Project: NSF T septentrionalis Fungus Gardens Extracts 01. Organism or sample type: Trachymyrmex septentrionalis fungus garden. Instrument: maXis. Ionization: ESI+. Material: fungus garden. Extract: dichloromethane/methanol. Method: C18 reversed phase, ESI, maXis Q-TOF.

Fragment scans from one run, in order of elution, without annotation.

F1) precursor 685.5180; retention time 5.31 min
m/z:
241.2320, 262.2211, 263.2164, 287.0523, 298.1938, 318.0210, 323.2654, 324.2685, 339.2318, 343.1989, 355.0833, 356.9982, 357.2499, 358.2512, 361.1501, 382.8752, 385.2368, 386.2331, 407.8545, 488.8762, 535.0061, 578.4590, 579.4600, 580.4732, 639.5031, 640.5065, 641.5065, 642.5245
relative abundance:
13, 17, 14, 12, 10, 14, 61, 26, 89, 11, 11, 11, 100, 14, 14, 17, 55, 14, 11, 13, 12, 32, 19, 17, 41, 27, 15, 12

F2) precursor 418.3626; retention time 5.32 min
m/z:
178.8932, 197.9017, 209.0458, 240.2317, 241.2361, 261.1846, 265.1072, 275.9279, 279.1263, 301.2694, 321.2072, 326.9993, 339.9009, 358.2414
relative abundance:
7, 17, 7, 100, 14, 9, 9, 10, 8, 6, 7, 10, 5, 4

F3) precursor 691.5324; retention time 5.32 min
m/z:
240.2336, 241.2364, 247.1826, 250.2142, 258.9514, 262.2107, 264.2317, 277.0379, 301.2823, 323.2672, 324.2667, 338.9205, 375.1786, 386.2545, 391.8131, 392.3179, 404.7433, 449.0698, 452.2148, 462.9882, 509.8121, 528.7682, 595.0050, 619.0088, 628.3953, 646.4276, 653.3268, 656.6602
relative abundance:
79, 41, 13, 19, 13, 49, 19, 17, 43, 100, 33, 20, 17, 18, 16, 14, 14, 22, 18, 13, 12, 15, 12, 16, 12, 13, 12, 19

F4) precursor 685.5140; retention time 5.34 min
m/z:
240.2320, 241.2359, 286.1252, 301.2830, 302.2912, 323.2638, 324.2666, 339.2316, 342.1879, 357.2444, 358.2425, 365.2716, 385.2431, 412.8781, 425.0429, 450.6537, 457.1434, 463.0833, 517.3328, 539.0197, 578.4530, 579.4745, 608.9667, 637.2760, 639.5012, 639.6895, 640.5035, 641.5323
relative abundance:
100, 17, 6, 75, 24, 15, 6, 5, 8, 15, 5, 6, 25, 5, 6, 8, 6, 6, 5, 5, 16, 8, 6, 6, 19, 6, 9, 6

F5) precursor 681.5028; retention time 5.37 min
m/z:
206.9381, 262.2145, 306.0467, 308.2411, 323.2669, 329.2014, 339.2277, 349.1910, 357.2417, 375.2605, 380.9046, 381.2375, 383.2065, 397.2108, 409.1859, 410.1065, 418.0638, 418.8960, 438.2303, 520.6447, 525.1691, 532.7587, 540.8122, 541.2281, 595.1630, 639.3916, 639.5145, 679.1172
relative abundance:
11, 33, 14, 8, 100, 8, 11, 10, 12, 16, 7, 13, 10, 8, 11, 11, 9, 15, 9, 9, 11, 9, 14, 10, 10, 9, 26, 9

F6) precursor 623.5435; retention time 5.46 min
m/z:
211.0135, 221.1328, 244.0917, 248.9324, 262.2147, 262.2671, 266.1743, 268.2763, 271.1765, 301.1545, 323.2650, 324.2625, 342.1492, 343.8425, 345.0531, 377.2226, 384.2264, 389.0378, 395.9518, 405.1256, 455.9919, 486.6642, 490.9890, 495.9542, 497.9716, 540.0041, 589.0709, 622.0251
relative abundance:
18, 14, 12, 18, 58, 15, 15, 12, 17, 13, 72, 24, 15, 20, 18, 15, 16, 17, 12, 14, 16, 20, 15, 13, 19, 17, 13, 100

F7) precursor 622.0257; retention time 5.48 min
m/z:
193.1476, 238.9459, 262.2155, 267.1189, 277.2096, 281.1019, 299.0680, 300.8906, 323.2661, 324.2720, 333.9849, 393.9749, 409.3980, 409.8038, 414.0182, 425.3024, 426.9687, 457.9913, 458.8698, 459.2807, 504.9701, 508.1615, 508.9693, 528.1681, 535.6575, 538.9885, 539.9835, 575.0143
relative abundance:
37, 34, 100, 29, 22, 22, 22, 25, 82, 22, 35, 26, 25, 26, 24, 27, 23, 30, 27, 22, 22, 34, 30, 28, 33, 39, 27, 32

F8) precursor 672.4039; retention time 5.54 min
m/z:
185.0978, 186.1058, 199.0465, 229.0868, 230.0998, 231.0986, 298.1162, 307.2327, 319.1929, 381.6680, 393.2723, 397.6633, 402.1610, 439.1540, 467.1043, 475.3889, 583.2311, 610.4015, 611.3892, 612.0696, 612.4147, 628.4117, 629.4232, 630.4128, 631.4131, 636.3948, 654.3937, 672.4064
relative abundance:
100, 28, 4, 12, 21, 6, 3, 5, 3, 4, 3, 4, 4, 4, 3, 4, 3, 12, 5, 4, 3, 69, 20, 12, 6, 6, 6, 35

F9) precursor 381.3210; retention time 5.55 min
m/z:
183.1772, 203.1677, 216.1714, 241.9283, 251.1784, 265.2045, 267.1440, 267.2598, 269.1066, 275.0396, 279.2452, 280.2472, 281.2579, 282.2408, 282.9703, 306.2493, 306.9473, 308.2696, 309.1208, 320.2740, 323.2679, 338.2758, 345.1283, 347.1736, 349.2966, 354.3079, 360.1978, 365.1599
relative abundance:
13, 10, 13, 13, 9, 8, 12, 18, 10, 8, 100, 39, 19, 48, 12, 13, 7, 67, 9, 14, 8, 10, 10, 10, 10, 12, 13, 7

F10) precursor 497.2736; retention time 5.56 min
m/z:
200.0855, 209.0658, 233.0737, 250.9602, 260.9304, 265.0382, 266.9675, 269.1848, 313.2309, 318.9299, 336.9449, 387.2115, 395.2354, 398.9760, 427.1055, 431.0146, 432.2310, 438.2239, 439.9203, 494.0914, 495.2253, 495.2720, 497.2678
relative abundance:
9, 7, 7, 5, 7, 4, 6, 9, 6, 6, 5, 13, 8, 3, 4, 5, 9, 5, 5, 3, 6, 19, 100

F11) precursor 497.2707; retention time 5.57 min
m/z:
180.0826, 213.1209, 230.0703, 242.9207, 259.1245, 281.0686, 300.8992, 316.1072, 319.1837, 321.0305, 322.8231, 323.0270, 330.1541, 344.8765, 354.1769, 387.2025, 388.2221, 416.9008, 419.3917, 439.2799, 441.2511, 444.1743, 455.1757, 468.2993, 479.2466, 495.2725, 497.2745
relative abundance:
7, 10, 8, 7, 9, 5, 6, 7, 6, 9, 6, 8, 9, 7, 13, 6, 10, 5, 5, 9, 7, 5, 8, 7, 8, 19, 100

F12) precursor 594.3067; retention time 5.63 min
m/z:
207.0720, 216.9347, 248.2446, 249.1224, 250.9561, 259.1630, 265.0095, 274.2272, 288.1181, 291.1583, 307.0790, 310.9043, 311.1280, 312.1297, 316.8660, 329.1356, 334.9203, 341.2034, 372.9994, 403.3518, 462.2817, 467.3405, 496.0532, 505.2712, 509.2248, 516.6664, 555.2211, 562.3658
relative abundance:
7, 7, 8, 11, 8, 8, 10, 7, 10, 8, 15, 13, 100, 18, 9, 8, 10, 7, 8, 9, 16, 10, 9, 9, 11, 15, 7, 13

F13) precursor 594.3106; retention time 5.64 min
m/z:
194.0079, 216.1260, 234.8733, 255.1791, 256.8734, 264.8936, 292.8967, 311.1293, 312.1403, 321.2005, 326.8998, 334.8198, 336.2567, 343.9280, 345.1366, 367.8879, 375.9723, 381.0961, 382.9894, 410.1349, 411.1650, 462.2844, 477.9149, 484.1302, 568.3313, 577.2441, 591.3032, 591.3937
relative abundance:
12, 14, 16, 16, 17, 10, 16, 100, 12, 19, 17, 18, 10, 16, 13, 11, 15, 13, 12, 21, 12, 12, 12, 12, 12, 9, 9, 10

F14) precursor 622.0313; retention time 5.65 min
m/z:
185.1297, 185.1430, 186.1381, 194.0089, 199.1486, 239.2029, 241.1256, 242.1255, 269.9379, 279.2333, 335.2076, 339.0983, 355.1505, 375.3526, 380.1805, 425.3331, 440.0765, 443.2148, 496.3117, 500.7763, 527.3096, 540.0042, 541.0110, 564.2213, 576.3166, 601.5613, 620.4020, 622.0342
relative abundance:
13, 14, 9, 11, 9, 9, 9, 10, 7, 11, 13, 10, 10, 9, 10, 6, 18, 7, 8, 6, 8, 7, 9, 7, 9, 7, 13, 100

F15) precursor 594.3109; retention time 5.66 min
m/z:
256.8646, 261.0306, 269.1147, 281.1075, 311.1269, 312.1309, 313.1121, 335.6983, 339.9518, 353.0967, 360.0577, 360.7442, 365.1099, 385.0937, 397.0603, 427.7276, 432.1423, 462.2890, 463.2400, 477.0215, 489.3003, 508.9950, 534.1237, 535.2532, 546.9911, 577.3082, 577.7189, 592.2731
relative abundance:
6, 6, 6, 8, 100, 19, 9, 4, 4, 9, 7, 5, 5, 5, 4, 7, 6, 11, 8, 6, 5, 7, 8, 7, 8, 6, 8, 3

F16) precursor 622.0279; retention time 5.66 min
m/z:
227.9881, 231.1547, 267.9411, 283.2382, 284.9314, 289.9471, 298.9080, 305.1807, 326.8347, 332.0140, 335.2119, 351.9544, 352.9306, 353.9666, 360.9417, 369.6599, 375.3146, 393.9572, 409.0964, 424.0260, 477.9909, 502.1986, 503.2266, 520.3087, 540.0178, 558.0268, 620.4227, 622.0305
relative abundance:
10, 8, 14, 8, 10, 7, 12, 15, 12, 11, 8, 11, 14, 9, 15, 14, 7, 8, 12, 14, 8, 8, 10, 10, 17, 9, 8, 100

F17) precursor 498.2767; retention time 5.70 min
m/z:
173.0214, 207.0290, 208.8864, 209.1429, 217.1199, 251.1086, 258.8972, 260.1786, 261.1788, 270.0810, 271.0876, 289.1520, 292.9108, 311.1353, 312.8872, 315.1223, 329.1489, 350.1786, 357.1198, 395.2173, 397.2126, 411.2343, 454.2895, 455.2855, 456.2825, 482.2361, 482.3520, 483.9645
relative abundance:
14, 19, 20, 20, 17, 15, 18, 10, 18, 100, 23, 22, 12, 17, 17, 15, 84, 12, 12, 66, 11, 17, 82, 28, 14, 8, 13, 9

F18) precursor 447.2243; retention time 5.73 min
m/z:
175.0151, 176.0190, 177.0218, 227.0457, 231.0776, 232.0843, 249.0825, 250.0914, 275.0678, 276.0698, 317.2975, 331.1291, 332.1346, 333.1293, 341.1398, 345.1859, 369.1103, 387.1862, 388.2067
relative abundance:
29, 4, 1, 2, 13, 2, 1, 1, 21, 3, 1, 100, 21, 3, 1, 2, 1, 10, 3

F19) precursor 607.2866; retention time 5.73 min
m/z:
188.1096, 190.9521, 198.9403, 199.1054, 215.1171, 217.1015, 225.1249, 238.9154, 263.1582, 286.1127, 292.9073, 305.1095, 311.1155, 323.1174, 325.1449, 331.1337, 341.1336, 342.1352, 343.1222, 359.1435, 387.1957, 388.2137, 394.2894, 443.1382, 529.0150, 560.3478, 560.7586, 593.2605
relative abundance:
8, 27, 12, 8, 12, 9, 9, 9, 8, 10, 13, 12, 7, 19, 11, 11, 100, 9, 7, 55, 13, 7, 10, 15, 10, 12, 9, 15

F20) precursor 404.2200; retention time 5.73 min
m/z:
175.0160, 225.1300, 225.1705, 227.0431, 230.1347, 231.0750, 232.1491, 243.1299, 256.1352, 259.1376, 261.0635, 275.0656, 275.3172, 285.0259, 286.1928, 309.2884, 326.9403, 331.1273, 332.1291, 359.1519, 360.1460, 372.2498, 377.1185, 378.1531, 387.1910, 388.1101, 388.1844, 389.1932
relative abundance:
53, 5, 5, 7, 11, 23, 3, 5, 4, 4, 6, 27, 3, 5, 4, 7, 5, 100, 12, 3, 4, 5, 4, 4, 13, 5, 7, 4

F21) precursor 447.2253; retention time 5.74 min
m/z:
175.0142, 176.0148, 193.8954, 199.0352, 215.0492, 225.0319, 227.1210, 231.0762, 232.0764, 253.0933, 258.9978, 275.0671, 276.0742, 283.1061, 287.1203, 309.9581, 331.1307, 332.1349, 333.1312, 384.1028, 387.1908, 388.1940, 388.2455, 410.3698, 415.1290, 445.2425
relative abundance:
17, 2, 1, 1, 2, 1, 2, 13, 2, 1, 1, 18, 2, 1, 1, 1, 100, 16, 3, 2, 6, 3, 2, 1, 2, 1

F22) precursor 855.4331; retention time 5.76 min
m/z:
190.9526, 269.1152, 270.9228, 274.8792, 288.9240, 289.1430, 305.1139, 311.1309, 323.1201, 341.1280, 341.2500, 342.1375, 343.1219, 353.7519, 359.1407, 360.1393, 363.1277, 377.1480, 425.0634, 443.0642, 491.3109, 492.3112, 509.3126, 511.3164, 527.3270, 527.4072, 546.3373, 593.2408
relative abundance:
35, 5, 6, 8, 9, 18, 19, 11, 48, 89, 5, 18, 6, 7, 100, 12, 9, 21, 5, 6, 7, 5, 10, 6, 15, 5, 6, 8

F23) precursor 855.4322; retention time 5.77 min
m/z:
172.9437, 190.9512, 270.9067, 289.1457, 292.8936, 305.1054, 311.1205, 323.1191, 341.1300, 342.1443, 343.1588, 344.1316, 359.1396, 360.1449, 361.1519, 377.1534, 378.1521, 439.0985, 443.0760, 463.2301, 491.3115, 492.3080, 509.3120, 510.3185, 527.3315, 593.2477, 611.2611, 629.2699
relative abundance:
5, 14, 6, 11, 8, 15, 13, 41, 71, 9, 7, 7, 100, 16, 7, 33, 6, 9, 9, 5, 13, 6, 11, 16, 15, 14, 6, 8

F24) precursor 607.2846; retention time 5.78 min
m/z:
218.9717, 235.1308, 262.1896, 267.1425, 274.9362, 292.8951, 301.1098, 305.1159, 306.1447, 307.1096, 323.1179, 324.1232, 325.1166, 327.1023, 338.2812, 341.1337, 342.1244, 343.1657, 355.1893, 356.1935, 359.0716, 359.1392, 360.1417, 362.1436, 377.1516, 486.2628, 515.0833, 564.7291
relative abundance:
14, 13, 13, 10, 13, 20, 10, 34, 10, 9, 63, 19, 10, 10, 14, 100, 11, 11, 13, 10, 9, 96, 34, 10, 15, 11, 11, 12

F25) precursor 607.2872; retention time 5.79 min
m/z:
171.1266, 185.0989, 190.9546, 225.1620, 230.2478, 236.8951, 276.2249, 289.2003, 299.2610, 305.1174, 306.1118, 323.1209, 324.1199, 341.1295, 342.1301, 344.9884, 359.1450, 360.1366, 360.1627, 361.1346, 367.7142, 377.1454, 413.2611, 443.0682, 527.3231, 544.3527, 558.3712, 604.2976
relative abundance:
16, 6, 28, 15, 8, 14, 11, 9, 7, 31, 8, 92, 8, 100, 17, 7, 44, 19, 12, 26, 16, 22, 10, 9, 9, 6, 8, 7

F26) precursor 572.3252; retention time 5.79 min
m/z:
169.0825, 181.1086, 230.2461, 235.1265, 245.1413, 281.1671, 289.1439, 290.1469, 291.1367, 299.1252, 307.1670, 321.0992, 323.1156, 328.1525, 341.1404, 343.1346, 377.1343, 440.1777, 471.9067, 554.2050, 565.9595
relative abundance:
13, 17, 9, 10, 20, 7, 100, 27, 17, 10, 13, 13, 21, 17, 15, 13, 5, 13, 19, 14, 11

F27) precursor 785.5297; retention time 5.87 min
m/z:
268.2627, 269.2702, 270.2378, 271.2313, 301.2823, 325.1412, 336.9846, 350.1555, 371.2263, 371.3220, 372.3231, 373.3216, 387.2411, 415.2167, 438.1909, 439.1711, 439.2727, 443.0620, 509.9062, 526.1041, 544.2413, 565.1448, 598.4917, 619.7247, 661.2371, 714.9073, 721.3290, 725.3356
relative abundance:
100, 25, 5, 3, 4, 4, 3, 3, 4, 13, 7, 3, 4, 3, 6, 5, 5, 3, 3, 5, 5, 4, 3, 4, 4, 4, 4, 5

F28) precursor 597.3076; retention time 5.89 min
m/z:
233.0443, 240.1699, 250.9505, 259.0415, 263.2358, 294.8881, 307.1196, 311.1248, 312.1271, 313.1161, 323.9687, 329.1388, 329.2124, 337.2740, 337.3544, 338.2787, 343.7749, 353.1534, 361.1680, 392.9138, 435.0276, 445.1763, 456.6624, 492.2752, 541.6913, 560.7588, 577.2536, 577.3400
relative abundance:
7, 8, 7, 5, 18, 5, 9, 51, 22, 3, 7, 5, 3, 100, 5, 20, 3, 3, 7, 3, 5, 4, 3, 4, 7, 6, 5, 5

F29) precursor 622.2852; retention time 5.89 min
m/z:
172.9462, 184.1125, 216.0607, 240.1750, 268.0147, 272.1281, 283.0213, 301.0331, 323.1201, 325.1619, 337.2785, 341.1273, 353.2119, 357.0546, 371.2057, 406.9000, 442.2376, 477.9983, 478.0126, 502.2357, 516.2435, 552.8721, 558.0094, 562.2576, 563.2524, 564.2656, 620.1301, 622.2914
relative abundance:
21, 17, 15, 31, 21, 16, 92, 16, 28, 20, 28, 26, 20, 21, 46, 17, 14, 17, 20, 47, 15, 16, 19, 100, 33, 18, 20, 90

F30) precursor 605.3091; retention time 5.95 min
m/z:
211.0155, 229.0725, 270.1790, 273.9912, 292.8970, 311.1254, 318.9929, 321.2204, 323.1202, 325.1387, 327.1383, 343.1693, 357.2299, 365.2238, 369.0003, 369.0710, 377.2549, 416.2679, 427.2281, 436.8309, 462.2623, 482.2776, 542.2644, 560.9449, 564.8068, 589.3555, 603.1313
relative abundance:
12, 7, 10, 5, 8, 12, 9, 8, 7, 100, 8, 11, 6, 7, 11, 10, 7, 10, 9, 10, 11, 10, 13, 5, 6, 10, 11

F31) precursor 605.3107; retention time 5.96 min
m/z:
199.0933, 236.1505, 274.8794, 309.0051, 311.1206, 325.1408, 326.1455, 327.1580, 333.2054, 337.2795, 341.1075, 343.1479, 344.1556, 350.2133, 353.6571, 369.1849, 398.2724, 462.2034, 471.1326, 473.2427, 478.2903, 488.5629, 603.2999
relative abundance:
13, 12, 10, 14, 6, 100, 7, 7, 7, 10, 11, 11, 15, 8, 10, 5, 5, 6, 10, 6, 6, 6, 8

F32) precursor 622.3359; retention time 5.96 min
m/z:
195.1111, 225.1106, 240.1757, 248.9183, 275.2000, 292.8989, 325.1413, 326.1447, 327.1318, 337.2747, 340.0478, 343.1597, 348.1901, 359.2083, 361.2078, 437.1127, 438.2007, 443.2176, 475.0979, 486.2073, 502.2374, 528.8554, 541.0215, 558.0121, 568.3138, 589.9155, 619.4018, 620.4083
relative abundance:
5, 8, 5, 5, 5, 9, 100, 15, 7, 7, 8, 4, 6, 4, 6, 4, 5, 6, 4, 5, 8, 6, 7, 5, 5, 4, 6, 5

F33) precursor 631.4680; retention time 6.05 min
m/z:
172.9406, 208.2005, 255.1383, 268.2642, 269.2672, 270.2608, 288.1812, 290.2451, 291.2533, 292.2585, 325.1411, 329.3168, 330.3125, 336.2749, 351.2982, 352.2948, 355.1463, 367.1428, 373.1601, 389.0911, 451.0333, 469.0670, 470.0486, 476.2572, 560.3112, 567.3552, 573.2924, 613.3325
relative abundance:
3, 3, 4, 100, 12, 3, 4, 78, 12, 4, 5, 30, 7, 6, 46, 5, 9, 7, 3, 3, 4, 4, 5, 3, 3, 4, 3, 3

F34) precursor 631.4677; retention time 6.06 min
m/z:
220.1650, 224.1093, 268.2645, 269.2676, 290.2452, 290.2838, 291.2510, 292.2570, 293.2688, 329.3169, 330.3224, 336.2741, 349.1567, 351.2950, 351.3405, 352.2971, 355.1451, 367.1442, 369.1878, 373.1601, 385.1568, 391.1664, 403.1620, 451.0306, 469.0401, 470.0480, 549.3580, 614.3497
relative abundance:
3, 3, 90, 21, 100, 3, 19, 10, 4, 20, 9, 5, 3, 48, 5, 15, 8, 4, 3, 4, 4, 4, 3, 4, 8, 3, 6, 3

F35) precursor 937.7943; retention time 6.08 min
m/z:
268.2628, 269.2674, 270.2691, 329.3160, 330.3187, 331.3177, 355.1535, 357.1533
relative abundance:
66, 12, 2, 100, 24, 2, 2, 1

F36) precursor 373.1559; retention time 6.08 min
m/z:
200.1627, 228.1555, 245.1370, 257.1819, 268.2650, 269.1457, 273.1827, 275.1910, 283.0826, 286.0001, 293.1943, 307.2870, 310.2742, 319.1243, 320.1221, 328.2888, 337.1537, 353.2930, 354.1334, 355.1075, 355.1426, 355.3717, 356.1442, 356.8715, 357.1340, 358.2965, 371.1826, 373.1554
relative abundance:
14, 11, 11, 29, 11, 11, 16, 21, 16, 7, 10, 8, 15, 28, 19, 8, 8, 10, 4, 11, 81, 10, 21, 12, 6, 14, 21, 100

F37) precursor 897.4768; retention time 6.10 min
m/z:
190.9543, 208.9612, 303.1555, 304.1611, 319.1285, 325.1373, 337.1373, 338.1476, 339.1392, 355.1484, 355.2608, 356.1451, 357.1411, 373.1556, 374.1595, 376.1543, 391.1576, 392.1844, 519.3351, 520.3668, 537.3406, 537.3838, 540.3198, 552.3948, 555.3599, 621.2866, 639.2791, 817.6938
relative abundance:
38, 13, 18, 13, 31, 20, 61, 15, 12, 95, 14, 34, 12, 100, 26, 16, 14, 12, 19, 13, 20, 12, 14, 20, 17, 14, 18, 17

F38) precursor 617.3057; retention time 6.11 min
m/z:
189.0538, 232.0505, 235.1296, 253.2210, 292.8941, 303.1595, 304.0042, 304.1641, 311.2490, 319.1218, 321.1553, 337.1327, 339.1397, 355.1448, 356.1516, 357.1528, 373.1546, 375.1589, 391.1623, 391.2027, 405.1042, 561.8126
relative abundance:
15, 9, 12, 12, 17, 32, 5, 13, 16, 8, 12, 73, 11, 63, 32, 9, 100, 23, 26, 14, 8, 13

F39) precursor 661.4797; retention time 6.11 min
m/z:
195.9636, 197.9778, 209.1177, 268.2647, 269.2664, 290.2465, 291.2508, 303.1674, 313.2210, 319.1325, 324.1717, 329.3163, 330.3234, 337.2458, 349.1241, 351.3039, 351.7868, 352.3023, 355.1746, 358.1502, 367.1438, 457.0796, 500.3607, 549.3348, 567.0136, 567.3547, 648.4122, 659.3618
relative abundance:
4, 4, 7, 100, 27, 14, 5, 10, 4, 4, 4, 57, 15, 4, 5, 26, 4, 6, 6, 9, 4, 3, 4, 5, 4, 7, 3, 5

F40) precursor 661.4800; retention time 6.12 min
m/z:
211.2061, 219.1020, 227.0967, 253.2099, 261.1762, 268.2631, 269.2687, 285.1508, 290.2470, 291.2562, 292.2637, 301.1601, 303.1595, 329.3138, 331.3216, 349.1330, 351.3018, 352.2984, 354.2512, 357.1383, 367.1480, 373.1473, 391.1647, 397.1545, 401.1249, 463.0538, 545.6561, 608.3544
relative abundance:
5, 5, 5, 4, 6, 100, 22, 5, 36, 5, 4, 4, 13, 42, 4, 4, 21, 12, 4, 5, 5, 4, 4, 4, 4, 4, 4, 5

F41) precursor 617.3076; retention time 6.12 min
m/z:
179.1036, 264.2336, 267.2005, 269.2721, 270.1045, 303.1606, 319.1242, 320.1370, 321.1203, 323.1178, 335.3225, 336.8167, 337.1357, 338.1457, 339.1537, 341.1105, 355.1472, 373.1558, 390.1792, 391.0907, 391.1618, 394.2336, 400.0807, 585.3795
relative abundance:
17, 9, 18, 17, 12, 47, 30, 12, 12, 12, 10, 8, 43, 15, 12, 13, 100, 64, 11, 11, 22, 14, 5, 12

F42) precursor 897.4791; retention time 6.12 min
m/z:
185.1352, 190.9471, 303.1631, 319.1212, 325.1461, 329.3154, 337.1350, 338.1431, 341.1220, 355.1465, 356.1569, 357.1431, 373.1564, 375.1498, 391.1651, 397.1579, 419.1780, 421.0812, 435.1010, 439.0771, 455.1272, 519.3469, 535.3110, 537.3483, 552.3798, 555.3596, 639.2744, 703.3180
relative abundance:
7, 13, 16, 26, 12, 6, 22, 9, 6, 100, 9, 12, 80, 10, 7, 8, 6, 6, 7, 8, 6, 9, 8, 7, 8, 11, 10, 6

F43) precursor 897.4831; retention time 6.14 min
m/z:
190.9486, 251.0144, 270.9116, 283.1956, 288.9230, 319.1250, 320.1288, 337.1329, 337.2843, 338.1383, 355.1480, 355.3206, 356.1452, 373.1533, 374.1581, 375.1495, 391.1683, 392.1766, 519.3452, 537.3439, 538.3705, 539.3614, 555.3694, 621.2768, 622.2817, 639.2840, 657.2901, 807.9924
relative abundance:
6, 6, 12, 7, 13, 10, 7, 29, 9, 10, 100, 6, 21, 75, 20, 14, 6, 6, 7, 15, 7, 6, 8, 8, 7, 8, 8, 12

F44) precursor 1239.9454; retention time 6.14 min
m/z:
248.0389, 268.2654, 290.2414, 329.3160, 330.3249, 333.2926, 351.2980, 352.2978, 371.2002, 549.3445, 631.4841, 651.2988, 652.2905, 657.3077, 663.4096, 664.3427, 677.4456, 678.4382, 680.4318, 680.5890, 681.3015, 867.9551, 883.5406, 939.3782, 960.5176, 971.4279, 981.4272, 1204.2354
relative abundance:
8, 14, 13, 91, 14, 8, 100, 26, 8, 6, 7, 7, 7, 29, 8, 8, 33, 8, 7, 8, 10, 8, 9, 7, 7, 8, 7, 9

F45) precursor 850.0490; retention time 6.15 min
m/z:
268.2601, 269.2699, 271.8763, 273.1745, 329.3147, 385.1431, 413.2782, 439.2282, 480.2140, 491.9796, 543.2472, 549.3438, 550.3830, 551.0523, 567.8868, 568.3546, 622.2849, 628.1081, 639.2976, 657.3018, 676.3124, 711.0031, 727.3713, 804.9706, 807.9930, 808.2827, 809.0054, 809.9932
relative abundance:
4, 5, 5, 7, 13, 6, 8, 8, 6, 7, 6, 11, 11, 4, 9, 4, 6, 7, 6, 8, 12, 6, 11, 6, 100, 7, 31, 6

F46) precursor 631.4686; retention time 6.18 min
m/z:
253.0812, 253.2140, 259.1566, 268.2643, 269.2745, 270.2669, 287.1855, 290.2463, 319.1283, 325.1541, 326.1497, 329.3178, 336.2778, 337.1356, 338.1568, 351.3018, 352.2912, 355.1443, 367.1402, 369.1740, 373.1687, 385.1552, 391.1620, 403.1669, 419.0389, 488.3492, 559.3167, 567.3668
relative abundance:
10, 9, 8, 75, 14, 9, 29, 100, 8, 10, 8, 38, 8, 11, 10, 40, 14, 39, 18, 10, 16, 45, 13, 8, 9, 8, 9, 12

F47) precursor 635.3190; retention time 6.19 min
m/z:
190.9556, 234.1113, 241.1582, 268.2590, 269.2646, 273.1518, 288.9114, 290.2464, 291.2420, 292.2600, 292.9040, 293.3463, 319.1175, 320.1274, 325.1314, 337.1354, 351.2869, 355.1493, 357.1454, 359.0716, 363.1788, 373.1541, 374.1495, 375.1637, 455.1784, 537.3364, 615.3173, 619.2857
relative abundance:
33, 12, 14, 11, 12, 32, 11, 13, 34, 10, 10, 11, 21, 11, 11, 84, 22, 100, 30, 15, 13, 63, 10, 11, 12, 12, 30, 14

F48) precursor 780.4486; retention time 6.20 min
m/z:
184.0729, 185.0827, 268.2596, 325.1430, 337.2727, 338.2805, 359.2503, 360.2630, 367.1353, 376.1047, 427.1534, 439.2097, 456.1083, 457.2322, 458.2354, 467.0683, 476.0900, 497.3189, 500.2678, 501.2790, 502.2827, 521.2704, 549.3564, 563.2696, 645.3529, 664.3387, 691.2379, 760.1089
relative abundance:
11, 3, 5, 6, 24, 9, 16, 5, 3, 5, 3, 4, 5, 100, 12, 7, 3, 3, 63, 21, 7, 3, 4, 3, 3, 3, 3, 3

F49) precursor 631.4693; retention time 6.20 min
m/z:
183.1427, 185.1364, 211.1497, 219.0745, 233.0492, 248.2059, 268.2626, 287.1841, 289.1632, 290.2463, 306.2072, 327.1465, 329.1088, 336.2692, 337.1343, 348.9980, 351.2976, 352.2941, 355.1461, 373.1533, 385.1595, 389.2114, 474.1962, 480.3552, 549.3448, 550.3627, 571.3431, 585.4081
relative abundance:
15, 11, 14, 20, 12, 12, 95, 12, 15, 100, 13, 10, 11, 10, 32, 17, 57, 32, 73, 54, 24, 15, 13, 13, 22, 13, 16, 10

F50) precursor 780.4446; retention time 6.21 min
m/z:
177.0738, 184.0671, 195.0052, 216.9942, 231.1426, 239.1470, 250.0988, 268.2545, 323.0521, 337.2728, 359.2580, 428.3085, 430.9605, 451.0280, 457.2256, 458.2206, 458.2526, 481.3232, 499.5856, 500.2731, 501.2732, 502.2771, 557.5043, 626.3017, 685.3508, 716.3797, 722.9731, 777.4635
relative abundance:
7, 13, 14, 12, 11, 12, 8, 10, 10, 23, 13, 11, 7, 7, 100, 18, 16, 9, 10, 83, 45, 10, 9, 8, 9, 7, 8, 8

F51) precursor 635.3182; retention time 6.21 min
m/z:
227.1455, 232.9947, 263.2201, 268.2619, 290.2431, 298.1217, 317.2212, 319.1262, 330.3232, 337.1286, 337.3632, 338.1318, 341.1188, 355.1476, 357.1583, 373.1525, 374.1588, 375.1505, 435.2134, 446.2993, 464.2691, 541.2609, 553.3398, 559.0774, 571.0498, 583.2971, 585.0366, 597.3151
relative abundance:
12, 10, 10, 18, 15, 13, 15, 17, 19, 49, 9, 19, 13, 100, 12, 63, 25, 27, 10, 13, 11, 15, 16, 9, 17, 12, 12, 15
